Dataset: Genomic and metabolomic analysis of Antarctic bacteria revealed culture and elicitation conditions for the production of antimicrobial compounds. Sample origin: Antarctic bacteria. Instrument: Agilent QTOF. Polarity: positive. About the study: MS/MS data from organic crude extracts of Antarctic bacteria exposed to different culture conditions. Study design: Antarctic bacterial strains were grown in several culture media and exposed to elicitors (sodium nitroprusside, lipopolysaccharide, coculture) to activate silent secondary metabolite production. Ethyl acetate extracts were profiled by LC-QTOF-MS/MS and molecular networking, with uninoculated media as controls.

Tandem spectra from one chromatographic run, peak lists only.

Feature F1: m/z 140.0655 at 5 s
53.0002 (179), 56.9404 (176), 58.0632 (207), 59.0046 (141), 71.0578 (340), 80.9926 (80), 81.0541 (164), 83.9272 (82), 95.0096 (255), 96.0779 (999), 100.0306 (143), 111.8897 (80), 124.9461 (180)

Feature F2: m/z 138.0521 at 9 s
52.9988 (114), 53.0403 (108), 55.9331 (160), 67.0524 (92), 72.9377 (263), 73.9345 (126), 78.0344 (324), 79.0470 (64), 81.0567 (175), 81.9372 (701), 83.0465 (89), 92.0502 (888), 93.0540 (296), 94.0669 (999), 96.0793 (360), 98.8985 (78), 109.9462 (82), 138.0561 (947)

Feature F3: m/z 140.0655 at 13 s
52.9982 (199), 57.0266 (197), 70.0641 (336), 81.0541 (907), 82.0280 (316), 90.0445 (240), 96.0792 (999), 96.9210 (393), 97.0856 (41), 100.9643 (170), 126.0522 (248), 127.0588 (123), 140.0646 (120)

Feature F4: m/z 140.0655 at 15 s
52.9985 (31), 56.9640 (64), 72.9380 (39), 80.9974 (44), 82.0631 (32), 85.9360 (26), 96.0790 (336), 96.9342 (26), 97.0802 (72), 97.9467 (35), 121.9720 (13), 140.0676 (999)

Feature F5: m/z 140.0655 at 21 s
52.9987 (377), 54.9464 (132), 55.9327 (144), 81.0544 (507), 82.0591 (46), 85.0394 (32), 86.0596 (75), 96.0773 (999), 97.0823 (164), 124.9914 (143), 140.0663 (96)

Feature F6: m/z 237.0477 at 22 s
62.9812 (51), 104.9900 (184), 105.9935 (59), 123.0397 (25), 134.9516 (23), 135.0026 (31), 147.0189 (18), 163.0142 (487), 190.9822 (27), 191.0060 (16), 191.9450 (66), 193.9859 (24), 211.1116 (32), 237.0511 (999)

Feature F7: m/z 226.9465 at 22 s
66.0165 (90), 109.9423 (253), 125.9920 (205), 128.8722 (123), 155.9989 (999), 163.0462 (178), 171.9880 (95), 173.8933 (99), 178.8742 (221), 182.1004 (273), 184.9193 (121), 185.0443 (109), 185.9033 (143), 199.9748 (104), 200.0192 (248), 201.0115 (188), 201.9833 (130), 212.0061 (123)

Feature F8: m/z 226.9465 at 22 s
59.0716 (814), 60.0788 (286), 86.0567 (560), 96.0434 (472), 112.9916 (329), 124.0776 (217), 128.9990 (342), 138.0875 (818), 140.0150 (233), 157.0016 (999), 180.9771 (413), 181.0977 (518), 182.9892 (241), 190.9632 (307), 198.9418 (414), 199.1377 (291), 207.9140 (235), 211.1383 (258)

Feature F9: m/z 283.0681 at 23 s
219.0732 (999), 220.0765 (43), 241.0197 (117), 268.0438 (109)

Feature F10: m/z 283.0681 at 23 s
189.0473 (40), 192.0539 (148), 193.0572 (66), 219.0764 (576), 220.0788 (380), 220.1288 (25), 267.0363 (108), 269.0453 (20), 283.0696 (999)

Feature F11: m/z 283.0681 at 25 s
115.0412 (57), 154.9000 (131), 184.9711 (41), 192.0525 (94), 193.0280 (71), 194.0266 (131), 194.0732 (244), 205.0389 (99), 209.0112 (31), 219.0430 (210), 219.0742 (999), 220.0805 (238), 236.0269 (48), 237.0536 (83), 241.0230 (183)

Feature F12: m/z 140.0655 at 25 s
53.0000 (114), 71.0631 (53), 74.0967 (23), 80.9911 (20), 82.0631 (26), 85.0528 (31), 86.0570 (28), 96.0784 (422), 97.0879 (27), 101.0232 (20), 106.0324 (25), 114.9552 (50), 140.0673 (999)

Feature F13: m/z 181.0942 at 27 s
54.0309 (77), 68.0484 (314), 70.0651 (999), 82.0275 (91), 82.0620 (103), 127.0486 (68)

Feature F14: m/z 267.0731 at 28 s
58.9192 (244), 198.0952 (650), 203.0743 (999), 205.0910 (293), 209.0040 (874), 225.0301 (557), 226.0207 (462), 226.0467 (185), 227.0579 (971), 240.9930 (717)

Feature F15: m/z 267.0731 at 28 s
84.9570 (412), 108.0824 (294), 110.0400 (39), 126.0497 (233), 176.0475 (338), 203.0732 (999), 223.0258 (70), 225.0302 (473), 267.0728 (344)

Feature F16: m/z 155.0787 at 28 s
55.9341 (37), 56.9432 (31), 58.0627 (111), 70.0642 (999), 82.0645 (194), 83.0838 (48), 85.0395 (42), 98.9723 (69), 99.0934 (123), 110.0837 (65), 127.0870 (186), 128.8920 (68), 155.0782 (379)

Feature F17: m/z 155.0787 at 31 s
70.0646 (117), 82.0644 (38), 98.0603 (24), 99.0952 (39), 127.0879 (83), 127.9986 (5), 128.0859 (21), 138.0506 (16), 155.0823 (999)

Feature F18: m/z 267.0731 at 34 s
166.9872 (18), 167.9536 (14), 176.0615 (40), 196.0509 (31), 199.1482 (11), 200.9250 (9), 203.0785 (237), 204.0841 (78), 213.9648 (18), 221.9871 (43), 225.0310 (82), 226.0093 (29), 252.0856 (51), 267.0763 (999)

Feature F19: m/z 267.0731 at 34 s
57.0367 (117), 81.0663 (116), 97.9710 (53), 157.9578 (165), 181.9737 (98), 194.0191 (43), 203.0807 (999), 204.0626 (36), 205.0964 (41), 206.0184 (52), 209.9328 (119), 222.0000 (176), 224.9927 (81), 225.0305 (345), 239.0916 (92), 265.0336 (213), 267.0759 (453)

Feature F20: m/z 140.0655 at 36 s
52.9479 (157), 55.9337 (530), 58.0258 (404), 60.9836 (52), 68.0491 (491), 69.0542 (174), 70.0639 (999), 72.9363 (288), 78.0317 (314), 83.9294 (304)

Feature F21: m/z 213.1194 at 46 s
68.0478 (331), 72.0841 (454), 86.0631 (396), 87.0638 (116), 100.0737 (999), 114.0608 (64), 170.0260 (159), 170.0654 (100), 170.9208 (278), 185.1306 (883), 186.1287 (343), 197.1264 (194), 199.0242 (129)

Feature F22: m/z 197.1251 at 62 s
70.0363 (890), 80.0232 (170), 86.0301 (370), 94.0306 (111), 100.0409 (409), 100.8704 (206), 126.0205 (204), 136.0775 (915), 141.1017 (115), 143.0477 (270), 153.1028 (546), 154.0856 (233), 154.1089 (136), 155.0456 (104), 155.9610 (136), 169.0971 (999), 171.1149 (195), 172.1226 (151)

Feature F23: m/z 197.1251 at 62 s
54.9910 (108), 55.0269 (273), 56.0212 (47), 58.0385 (52), 68.0198 (248), 69.0406 (99), 70.0364 (999), 70.9680 (90), 71.0053 (40), 72.0518 (352), 80.0173 (162), 86.0679 (44), 93.0302 (47), 98.0286 (65), 109.0595 (34), 124.0754 (50)

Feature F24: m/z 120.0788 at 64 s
50.9968 (39), 77.0086 (558), 91.0234 (91), 93.0383 (79), 102.0118 (33), 103.0222 (999), 104.0243 (86)

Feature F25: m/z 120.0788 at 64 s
49.9893 (51), 50.9972 (923), 53.0076 (59), 65.0103 (594), 66.0156 (56), 77.0093 (999), 78.0133 (144), 80.0197 (72), 91.0229 (297), 92.0261 (87), 102.0139 (63), 103.0199 (32)

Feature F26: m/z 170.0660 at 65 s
57.0166 (39), 58.0121 (69), 69.0284 (474), 71.0064 (36), 85.0116 (105), 86.0294 (999), 91.0206 (46), 98.0168 (319), 126.0087 (196), 142.0372 (120), 152.0262 (53), 153.0351 (57)

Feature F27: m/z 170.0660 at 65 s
56.9947 (101), 58.0131 (45), 58.0393 (34), 59.0201 (57), 68.0208 (133), 69.0273 (258), 70.0354 (44), 71.0077 (44), 85.0083 (76), 86.0294 (999), 87.0329 (103), 91.0236 (53), 97.0116 (44), 98.0176 (95), 125.0404 (35), 126.0121 (67), 143.0462 (36), 153.0306 (91)

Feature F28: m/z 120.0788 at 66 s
64.8981 (86), 77.0092 (480), 78.0112 (30), 79.0220 (36), 91.0237 (192), 93.0398 (366), 103.0224 (999), 104.0258 (86)

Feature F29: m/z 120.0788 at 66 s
54.0064 (30), 66.9984 (31), 77.0090 (560), 78.0118 (143), 91.0226 (285), 93.0371 (175), 102.0113 (71), 103.0219 (999), 104.0249 (45)

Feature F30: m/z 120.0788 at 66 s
50.9975 (999), 56.0233 (32), 65.0105 (277), 66.0152 (55), 67.0008 (70), 74.9935 (63), 76.0020 (35), 77.0092 (722), 78.0115 (79), 91.0246 (205), 92.0260 (86), 94.0099 (36), 103.0274 (50), 118.0321 (50)

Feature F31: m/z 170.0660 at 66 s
56.9920 (105), 59.0437 (189), 69.0260 (727), 84.0047 (443), 86.0289 (999), 87.0357 (136), 91.0231 (297), 92.0223 (257), 96.0022 (46), 97.0176 (61), 98.0181 (55), 114.0038 (132), 125.0375 (95), 126.0098 (136), 126.0417 (236), 153.0244 (185), 154.0319 (356), 168.0475 (64)

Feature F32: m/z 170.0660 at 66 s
54.9923 (52), 56.9950 (149), 58.0381 (222), 59.0411 (73), 65.0092 (57), 68.0222 (999), 69.0213 (81), 80.0154 (52), 86.0296 (306), 87.0334 (130), 91.0201 (159), 92.0196 (79), 93.9964 (53), 95.0257 (68), 97.0127 (112), 116.0210 (130), 129.0247 (78), 130.0323 (67)

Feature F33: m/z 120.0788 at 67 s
68.0265 (83), 77.0087 (144), 91.0229 (188), 93.0380 (390), 102.0149 (127), 103.0217 (999), 118.0300 (83)

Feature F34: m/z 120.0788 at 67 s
50.9978 (55), 53.0104 (43), 55.0261 (87), 65.0117 (61), 67.0257 (70), 77.0094 (756), 78.0173 (38), 79.0224 (41), 91.0057 (54), 91.0219 (182), 93.0365 (248), 95.0046 (179), 103.0216 (999), 118.0350 (84)

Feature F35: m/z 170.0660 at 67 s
56.9944 (227), 69.0264 (845), 71.0047 (284), 84.0468 (272), 86.0310 (999), 87.0234 (360), 99.0066 (162), 113.0025 (522), 126.0997 (90), 127.0899 (334), 129.8436 (229), 144.0153 (297), 152.0208 (133)

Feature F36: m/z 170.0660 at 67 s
67.0239 (165), 68.0211 (227), 69.0316 (165), 71.0071 (245), 84.0145 (197), 86.0303 (999), 86.0973 (108), 87.0304 (240), 94.0305 (129), 96.0324 (151), 98.0139 (267), 114.0570 (179), 115.0235 (185), 125.0361 (149), 126.0091 (131), 126.0927 (299), 127.0941 (244), 154.0391 (203)

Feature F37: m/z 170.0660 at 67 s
55.0290 (223), 56.9347 (166), 58.0381 (181), 59.0407 (155), 68.0201 (999), 70.9844 (49), 81.0269 (97), 84.0486 (188), 86.0279 (636), 88.0004 (111), 89.0115 (245), 96.0164 (57), 98.0148 (141), 102.0129 (248), 112.0085 (124), 116.0123 (159), 122.0256 (266), 140.0149 (359)

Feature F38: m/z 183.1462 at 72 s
56.9637 (23), 70.0615 (289), 86.0941 (64), 109.9721 (45), 110.0602 (80), 127.0812 (220), 128.0786 (63), 138.1242 (531), 139.1304 (72), 155.1492 (236), 156.1558 (62), 169.0409 (20), 183.1456 (999)

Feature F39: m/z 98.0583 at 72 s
53.0378 (51), 55.0137 (31), 55.0517 (22), 56.0352 (29), 68.0468 (38), 68.9601 (30), 69.0547 (58), 70.0623 (698), 71.0456 (33), 71.0655 (41), 72.0422 (26), 98.0571 (999)

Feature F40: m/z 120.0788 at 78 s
49.9896 (55), 50.9965 (568), 62.9989 (94), 65.0104 (420), 66.9977 (143), 74.9958 (115), 77.0098 (999), 78.0142 (283), 87.9904 (84), 91.0219 (429), 93.0212 (109), 102.0137 (82), 103.0208 (72), 104.0177 (104), 118.0299 (58)

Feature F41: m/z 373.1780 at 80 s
72.0512 (999), 134.9408 (318), 148.0423 (278), 259.1070 (118), 286.1180 (356), 299.1138 (381), 300.1049 (233), 334.1091 (185)

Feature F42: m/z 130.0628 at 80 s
54.9912 (41), 55.0265 (117), 58.0354 (197), 59.0417 (172), 60.0487 (41), 73.0002 (298), 77.0087 (942), 79.0279 (103), 83.0334 (55), 91.0236 (293), 103.0219 (999), 104.0168 (115), 105.0346 (184), 114.9648 (154), 117.0237 (55), 128.0133 (151)

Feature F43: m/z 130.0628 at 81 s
51.0224 (675), 53.0377 (120), 55.9343 (36), 56.9421 (111), 56.9634 (101), 58.0649 (999), 62.9266 (105), 63.0204 (144), 65.0381 (255), 77.0368 (658), 91.0570 (53), 102.0441 (69), 103.0493 (65), 105.0663 (103), 115.0523 (64)

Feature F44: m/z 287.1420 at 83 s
67.0534 (66), 85.0682 (128), 88.9772 (24), 115.0218 (140), 161.0912 (80), 185.0744 (12), 287.1451 (999)

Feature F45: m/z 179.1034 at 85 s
51.9376 (219), 55.9339 (40), 65.0359 (416), 68.0480 (178), 69.0582 (244), 78.0426 (115), 79.0544 (403), 80.0440 (221), 91.0530 (999), 91.0617 (708), 92.0578 (377), 105.0686 (64), 128.0581 (133), 165.0469 (211)

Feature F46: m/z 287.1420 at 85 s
140.0669 (123), 205.0699 (70), 214.0289 (29), 215.0731 (10), 220.0296 (96), 221.0158 (52), 253.1608 (108), 260.8877 (27), 287.1423 (999)

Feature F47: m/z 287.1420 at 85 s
62.9803 (586), 80.9437 (291), 82.0706 (458), 113.0952 (212), 117.0094 (702), 153.9928 (541), 155.0296 (206), 164.9141 (160), 189.0454 (177), 195.1026 (200), 215.0837 (83), 220.0295 (282), 227.1750 (160), 231.1004 (126), 244.0235 (576), 269.1052 (93), 287.1454 (999)

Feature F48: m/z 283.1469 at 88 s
174.1033 (153), 180.7864 (129), 283.1510 (999)

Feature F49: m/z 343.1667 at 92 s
62.9796 (61), 86.0557 (28), 162.0429 (47), 168.0653 (35), 176.0632 (45), 184.0134 (45), 185.1125 (17), 187.0225 (22), 197.1281 (14), 205.0811 (26), 234.1026 (14), 272.0983 (14), 273.1454 (24), 275.1276 (27), 309.0848 (28), 315.2195 (53), 319.1540 (32), 343.1693 (999)

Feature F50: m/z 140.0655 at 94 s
52.9975 (27), 70.0631 (38), 71.0474 (69), 71.0835 (182), 72.0877 (75), 81.0531 (43), 81.0666 (32), 82.0696 (33), 82.9972 (29), 92.0483 (30), 95.0824 (42), 96.0476 (29), 96.0778 (534), 97.0858 (26), 99.0784 (112), 112.0843 (76), 125.0926 (54), 140.0676 (999)

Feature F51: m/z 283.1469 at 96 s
113.0817 (899), 210.1111 (223), 224.1016 (256), 267.1281 (999)

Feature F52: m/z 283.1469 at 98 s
147.1126 (69), 201.0505 (85), 211.0810 (45), 229.1608 (79), 239.0752 (105), 254.9185 (35), 257.1212 (49), 269.9742 (45), 283.1493 (999)

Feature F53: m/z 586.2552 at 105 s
64.9757 (9), 80.9449 (7), 89.0557 (14), 90.0612 (10), 93.0675 (6), 140.0662 (19), 187.0977 (9), 259.9388 (8), 326.1654 (8), 553.4431 (8), 558.2579 (14), 568.2733 (10), 586.2604 (999)

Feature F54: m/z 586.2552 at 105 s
117.0881 (44), 223.1550 (38), 235.1483 (39), 247.1289 (55), 261.1141 (28), 268.0929 (37), 340.9852 (28), 341.1463 (25), 356.1904 (53), 383.2052 (35), 405.2050 (33), 430.1956 (25), 544.2709 (33), 558.2664 (122), 559.2596 (42), 568.2672 (71), 572.2372 (29), 586.2598 (999)

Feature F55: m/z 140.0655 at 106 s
52.9986 (94), 58.0730 (25), 81.0539 (79), 96.0784 (670), 97.0804 (46), 99.0095 (22), 113.9745 (51), 114.0472 (25), 125.0429 (37), 140.0679 (999)

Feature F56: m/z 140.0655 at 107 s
52.9452 (52), 52.9992 (174), 55.0519 (192), 56.0465 (112), 57.9335 (57), 70.0077 (119), 74.0966 (151), 80.9983 (165), 81.0537 (409), 82.0685 (91), 83.0481 (139), 94.0510 (85), 96.0804 (999), 97.0115 (121), 97.0796 (72), 99.0107 (77), 128.0620 (163), 140.0689 (215)

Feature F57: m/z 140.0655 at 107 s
55.9326 (925), 72.9359 (999), 77.0366 (505), 115.0579 (93)

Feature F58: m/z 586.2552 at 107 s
140.0669 (24), 160.0325 (9), 207.0471 (15), 248.1402 (11), 327.8977 (8), 375.1983 (9), 412.0103 (6), 417.1310 (6), 427.1555 (8), 518.1102 (6), 520.0587 (8), 520.9922 (15), 542.7994 (5), 549.2147 (15), 559.2516 (7), 564.9377 (8), 565.2121 (8), 586.2635 (999)

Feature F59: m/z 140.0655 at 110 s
53.0024 (212), 57.0321 (240), 65.0368 (194), 70.9614 (143), 72.9363 (288), 78.0412 (141), 79.9404 (133), 81.0535 (155), 95.9664 (73), 96.0791 (999), 96.9234 (79), 112.0230 (156), 113.0368 (42), 115.0511 (211), 128.0629 (169), 140.0675 (306)

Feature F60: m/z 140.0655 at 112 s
53.0000 (69), 56.0181 (12), 72.0932 (59), 80.9950 (25), 81.0542 (36), 81.0690 (61), 82.0628 (16), 85.0371 (32), 95.0838 (19), 96.0788 (400), 97.9312 (18), 113.0229 (27), 125.0597 (37), 140.0680 (999)

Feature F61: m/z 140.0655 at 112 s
52.9987 (368), 57.0698 (308), 57.9347 (101), 58.0606 (160), 70.0630 (285), 81.0573 (39), 84.0831 (201), 85.0624 (115), 88.0780 (229), 96.0793 (999), 108.0784 (162), 115.0516 (254), 126.0250 (89), 140.0691 (395)

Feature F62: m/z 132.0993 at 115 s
51.0219 (346), 53.0126 (34), 58.0650 (999), 59.0711 (61), 64.9928 (74), 77.0394 (38)

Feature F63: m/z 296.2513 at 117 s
100.0820 (771), 147.0400 (659), 202.1067 (662), 213.2353 (761), 246.9906 (999)

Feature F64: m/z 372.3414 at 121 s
119.0913 (14), 335.2201 (14), 354.3364 (400), 355.3397 (97), 356.3390 (28), 372.3459 (999)

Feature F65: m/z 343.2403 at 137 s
57.0713 (551), 88.0731 (339), 214.1536 (999), 214.1824 (77), 242.2578 (149), 254.2523 (314)

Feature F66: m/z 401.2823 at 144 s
318.1976 (999)

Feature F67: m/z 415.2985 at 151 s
163.1500 (6), 415.3046 (999)

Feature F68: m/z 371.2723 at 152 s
194.9419 (442), 325.6651 (999)

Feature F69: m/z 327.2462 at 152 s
57.0740 (590), 68.0525 (725), 70.0703 (431), 88.0796 (999), 106.0892 (204), 268.3031 (84)

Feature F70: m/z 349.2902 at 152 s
57.0736 (184), 71.0899 (36), 85.1046 (586), 89.0636 (999), 99.1231 (233), 133.0897 (569), 134.1001 (117), 195.1305 (424), 196.1307 (68), 243.2330 (115)

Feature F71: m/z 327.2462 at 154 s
310.3174 (999)

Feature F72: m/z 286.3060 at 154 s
55.0654 (265), 57.0810 (999), 62.0731 (121), 71.0976 (267), 79.0562 (83), 214.0767 (42), 242.2614 (33)

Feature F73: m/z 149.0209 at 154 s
65.0500 (651), 83.0686 (326), 89.0790 (186), 93.0450 (656), 119.0961 (760), 121.0431 (999), 136.0463 (602)

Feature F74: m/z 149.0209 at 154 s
53.0478 (549), 65.0499 (999), 77.0504 (849), 93.0838 (399)
